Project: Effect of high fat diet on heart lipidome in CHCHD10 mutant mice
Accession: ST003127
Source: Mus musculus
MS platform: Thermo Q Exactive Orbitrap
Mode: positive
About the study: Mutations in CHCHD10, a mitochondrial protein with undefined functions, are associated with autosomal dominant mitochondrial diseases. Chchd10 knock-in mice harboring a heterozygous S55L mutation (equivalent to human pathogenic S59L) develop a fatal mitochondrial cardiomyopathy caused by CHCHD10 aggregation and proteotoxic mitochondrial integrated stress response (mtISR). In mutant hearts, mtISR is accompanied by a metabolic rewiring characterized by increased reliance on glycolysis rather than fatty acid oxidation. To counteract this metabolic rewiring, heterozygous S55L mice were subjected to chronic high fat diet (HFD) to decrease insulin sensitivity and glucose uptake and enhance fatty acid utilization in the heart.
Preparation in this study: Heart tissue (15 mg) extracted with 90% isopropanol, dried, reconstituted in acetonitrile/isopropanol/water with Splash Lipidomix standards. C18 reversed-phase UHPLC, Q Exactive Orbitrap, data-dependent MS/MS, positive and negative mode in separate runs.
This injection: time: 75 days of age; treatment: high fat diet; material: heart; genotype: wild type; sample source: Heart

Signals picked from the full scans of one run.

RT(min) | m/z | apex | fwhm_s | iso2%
22.69 | 967.8158 | 2.7e5 | 10 | -
22.71 | 886.7486 | 3.9e6 | 14 | -
22.71 | 620.7063 | 2.7e6 | 9 | 11
22.71 | 341.3046 | 1.7e6 | 12 | -
22.71 | 895.7381 | 1.6e6 | 17 | -
22.71 | 870.7265 | 1.3e6 | 19 | -
22.71 | 712.6825 | 6.5e5 | 8 | -
22.71 | 838.7468 | 5.3e5 | 27 | -
22.71 | 369.3360 | 5.3e5 | 9 | -
22.71 | 703.6431 | 3.7e5 | 7 | -
22.71 | 675.5357 | 3.6e5 | 7 | -
22.71 | 996.8571 | 3.4e5 | 8 | -
22.71 | 614.4822 | 2.8e5 | 6 | -
22.73 | 912.7640 | 2.9e6 | 12 | -
22.73 | 635.5443 | 1.5e6 | 19 | -
22.73 | 587.5043 | 1.3e6 | 10 | -
22.73 | 751.7654 | 1.2e6 | 7 | -
22.73 | 682.6704 | 9.3e5 | 8 | -
22.73 | 694.6816 | 8.9e5 | 7 | -
22.73 | 609.5808 | 5.7e5 | 8 | -
22.73 | 872.7708 | 5.5e5 | 10 | -
22.73 | 565.5546 | 5.4e5 | 8 | -
22.73 | 614.6226 | 5.4e5 | 8 | -
22.73 | 723.7315 | 5.0e5 | 7 | -
22.73 | 696.6138 | 4.2e5 | 7 | -
22.73 | 971.8446 | 4.2e5 | 7 | -
22.73 | 613.5190 | 4.0e5 | 7 | -
22.73 | 583.5670 | 3.5e5 | 7 | -
22.73 | 660.5570 | 2.8e5 | 8 | -
22.73 | 957.8298 | 2.8e5 | 7 | -
22.73 | 822.7535 | 2.7e5 | 16 | -
22.73 | 658.6476 | 2.6e5 | 7 | -
22.73 | 847.7567 | 2.3e5 | 10 | -
22.73 | 664.9441 | 2.2e5 | 17 | -
22.75 | 855.7427 | 3.2e6 | 14 | -
22.75 | 651.5346 | 3.0e6 | 7 | -
22.75 | 881.7581 | 2.1e6 | 14 | -
22.75 | 737.7479 | 1.4e6 | 7 | -
22.75 | 383.3304 | 1.2e6 | 10 | -
22.75 | 865.7668 | 1.1e6 | 21 | -
22.75 | 792.5530 | 1.1e6 | 22 | -
22.75 | 829.7253 | 8.6e5 | 16 | -
22.75 | 808.7032 | 8.5e5 | 20 | -
22.75 | 708.6973 | 7.4e5 | 7 | -
22.75 | 923.7681 | 4.8e5 | 17 | -
22.75 | 742.6123 | 4.3e5 | 6 | -
22.75 | 943.8117 | 4.0e5 | 7 | -
22.75 | 722.6268 | 3.9e5 | 10 | -
22.75 | 591.5705 | 3.8e5 | 8 | -
22.75 | 990.8673 | 3.7e5 | 10 | -
22.75 | 997.8630 | 3.6e5 | 5 | -
22.75 | 1015.7911 | 3.5e5 | 7 | -
22.75 | 1060.8308 | 3.4e5 | 13 | -
22.75 | 859.7226 | 2.9e5 | 7 | -
22.75 | 774.5422 | 2.4e5 | 14 | -
22.77 | 891.7832 | 3.6e6 | 15 | -
22.77 | 608.6330 | 1.3e6 | 7 | -
22.77 | 1032.8204 | 1.2e6 | 7 | -
22.77 | 958.8037 | 1.0e6 | 13 | -
22.77 | 1129.3161 | 7.7e5 | 8 | 79
22.77 | 822.7162 | 6.5e5 | 14 | -
22.77 | 1128.3154 | 6.3e5 | 9 | -
22.77 | 1016.8824 | 4.3e5 | 8 | -
22.77 | 1002.8672 | 3.3e5 | 9 | -
22.77 | 495.4046 | 2.7e5 | 7 | -
22.77 | 864.8723 | 2.7e5 | 10 | -
22.77 | 670.5985 | 2.4e5 | 8 | -
22.77 | 580.5364 | 2.2e5 | 19 | -
22.79 | 635.5953 | 5.8e5 | 10 | -
22.79 | 661.6115 | 5.1e5 | 10 | -
22.79 | 944.7398 | 4.0e5 | 16 | -
22.79 | 548.4741 | 3.8e5 | 7 | -
22.79 | 819.5298 | 3.4e5 | 6 | -
22.79 | 617.5847 | 3.3e5 | 9 | -
22.79 | 732.6150 | 2.8e5 | 6 | -
22.81 | 872.7091 | 3.1e6 | 7 | -
22.81 | 796.7013 | 1.7e6 | 10 | -
22.81 | 1171.7543 | 4.9e5 | 15 | -
22.81 | 840.7278 | 3.6e5 | 10 | -
22.83 | 704.6905 | 5.1e5 | 10 | -
22.83 | 748.5260 | 3.2e5 | 12 | -
22.83 | 785.5885 | 2.4e5 | 17 | -
22.85 | 936.7641 | 5.3e5 | 33 | -
22.85 | 661.9516 | 3.8e5 | 17 | -
22.85 | 851.7890 | 3.7e5 | 27 | -
22.85 | 861.5022 | 3.4e5 | 12 | -
22.85 | 570.4572 | 3.2e5 | 7 | -
22.85 | 384.4195 | 3.0e5 | 5 | -
22.85 | 966.8065 | 2.6e5 | 14 | -
22.85 | 365.3050 | 2.5e5 | 7 | -
22.85 | 415.2110 | 2.5e5 | 17 | -
22.85 | 620.5322 | 2.2e5 | 7 | -
22.87 | 860.7327 | 1.8e6 | 30 | -
22.87 | 876.8010 | 1.6e6 | 14 | -
22.87 | 902.8169 | 1.3e6 | 13 | -
22.87 | 874.7864 | 1.1e6 | 14 | -
22.87 | 1028.8029 | 1.0e6 | 10 | -
22.87 | 1058.8145 | 8.6e5 | 8 | -
22.87 | 1054.8183 | 7.5e5 | 10 | 41
22.87 | 835.4860 | 7.4e5 | 12 | -
22.87 | 678.6393 | 6.6e5 | 10 | -
22.87 | 848.7688 | 6.0e5 | 24 | -
22.87 | 901.8046 | 5.8e5 | 13 | -
22.87 | 910.7499 | 5.7e5 | 22 | -
22.87 | 699.5939 | 4.5e5 | 13 | -
22.87 | 810.6593 | 3.7e5 | 13 | -
22.87 | 645.5433 | 3.6e5 | 10 | -
22.87 | 811.6641 | 3.1e5 | 13 | -
22.87 | 853.4952 | 3.1e5 | 6 | -
22.87 | 958.7530 | 2.9e5 | 15 | -
22.87 | 340.2924 | 2.4e5 | 14 | -
22.87 | 824.7687 | 2.4e5 | 7 | -
22.89 | 828.6497 | 3.7e6 | 8 | 18
22.89 | 834.7173 | 1.4e6 | 24 | -
22.89 | 794.6194 | 8.3e5 | 8 | -
22.89 | 653.5486 | 7.1e5 | 8 | -
22.89 | 963.8394 | 4.7e5 | 15 | -
22.89 | 885.7370 | 4.7e5 | 14 | -
22.89 | 682.6351 | 4.5e5 | 13 | -
22.89 | 726.6951 | 3.9e5 | 8 | -
22.89 | 793.6129 | 3.6e5 | 11 | -
22.89 | 607.5073 | 3.5e5 | 13 | -
22.89 | 652.6241 | 3.5e5 | 9 | -
22.89 | 847.7279 | 3.3e5 | 9 | -
22.89 | 962.7793 | 3.3e5 | 15 | -
22.89 | 751.5607 | 3.0e5 | 20 | -
22.89 | 738.0586 | 2.8e5 | 16 | -
22.89 | 878.5299 | 2.3e5 | 7 | -
22.89 | 936.9300 | 2.2e5 | 7 | -
22.91 | 684.6131 | 1.9e6 | 11 | -
22.91 | 936.8200 | 1.4e6 | 16 | -
22.91 | 696.6858 | 1.2e6 | 9 | -
22.91 | 653.6624 | 1.1e6 | 8 | -
22.91 | 852.5162 | 4.3e5 | 13 | -
22.91 | 853.5173 | 3.9e5 | 8 | -
22.91 | 708.6480 | 3.4e5 | 12 | -
22.91 | 473.3986 | 3.3e5 | 21 | -
22.91 | 653.6264 | 2.6e5 | 8 | -
22.91 | 700.2536 | 2.5e5 | 14 | -
22.93 | 664.6598 | 2.1e6 | 7 | -
22.93 | 646.6483 | 1.3e6 | 9 | -
22.93 | 892.7197 | 9.6e5 | 7 | 31
22.93 | 942.8100 | 4.3e5 | 20 | -
22.93 | 937.7701 | 3.3e5 | 8 | -
22.93 | 965.8000 | 3.1e5 | 9 | -
22.93 | 752.5594 | 3.0e5 | 13 | -
22.93 | 676.9994 | 2.9e5 | 5 | -
22.93 | 820.7379 | 2.6e5 | 8 | -
22.93 | 863.6938 | 2.2e5 | 7 | -
22.93 | 684.2011 | 2.1e5 | 14 | -
22.94 | 1068.3486 | 4.5e6 | 8 | 100
22.94 | 736.6442 | 2.4e6 | 7 | 16
22.94 | 710.6290 | 1.7e6 | 9 | 18
22.94 | 615.5342 | 1.5e6 | 15 | -
22.94 | 782.6439 | 8.8e5 | 7 | -
22.94 | 1035.8169 | 5.7e5 | 7 | -
22.94 | 713.6434 | 5.2e5 | 6 | -
22.94 | 838.6936 | 4.9e5 | 8 | -
22.94 | 730.6693 | 3.7e5 | 7 | -
22.94 | 663.9489 | 3.6e5 | 11 | -
22.94 | 832.7005 | 3.0e5 | 6 | -
22.94 | 526.4304 | 2.7e5 | 15 | -
22.96 | 762.6599 | 1.7e6 | 13 | 19
22.96 | 958.8454 | 1.2e6 | 13 | -
22.96 | 810.7175 | 1.1e6 | 6 | -
22.96 | 622.6490 | 4.5e5 | 6 | -
22.96 | 895.8069 | 4.1e5 | 7 | -
22.96 | 969.8347 | 4.1e5 | 5 | -
22.96 | 1005.8069 | 4.1e5 | 6 | -
22.96 | 549.4866 | 3.8e5 | 16 | -
22.96 | 734.5686 | 3.6e5 | 14 | -
22.96 | 826.7123 | 3.5e5 | 6 | -
22.96 | 584.5605 | 3.0e5 | 5 | -
22.96 | 975.8759 | 2.4e5 | 17 | -
22.98 | 872.7413 | 3.3e6 | 15 | -
22.98 | 972.8578 | 2.1e6 | 14 | -
22.98 | 845.7217 | 1.4e6 | 15 | -
22.98 | 269.2260 | 1.4e6 | 9 | -
22.98 | 998.8746 | 1.3e6 | 8 | -
22.98 | 837.7354 | 1.2e6 | 20 | -
22.98 | 1042.8188 | 1.1e6 | 7 | -
22.98 | 984.8593 | 8.7e5 | 8 | -
22.98 | 940.7947 | 8.2e5 | 12 | -
22.98 | 875.7898 | 7.6e5 | 14 | -
22.98 | 687.6274 | 6.6e5 | 5 | -
22.98 | 789.6793 | 6.5e5 | 7 | -
22.98 | 737.0573 | 4.9e5 | 22 | -
22.98 | 637.5577 | 3.5e5 | 13 | -
22.98 | 976.8894 | 3.1e5 | 5 | -
22.98 | 633.5287 | 2.2e5 | 14 | -
23.00 | 919.8143 | 4.6e6 | 14 | -
23.00 | 575.5030 | 3.9e6 | 35 | -
23.00 | 809.4911 | 2.2e6 | 7 | -
23.00 | 866.7784 | 2.0e6 | 14 | -
23.00 | 857.7578 | 2.0e6 | 12 | -
23.00 | 944.8265 | 7.6e5 | 9 | -
23.00 | 551.5036 | 6.8e5 | 14 | -
23.00 | 939.7838 | 6.4e5 | 19 | -
23.02 | 883.7731 | 2.2e6 | 14 | -
23.04 | 893.7977 | 4.9e6 | 12 | -
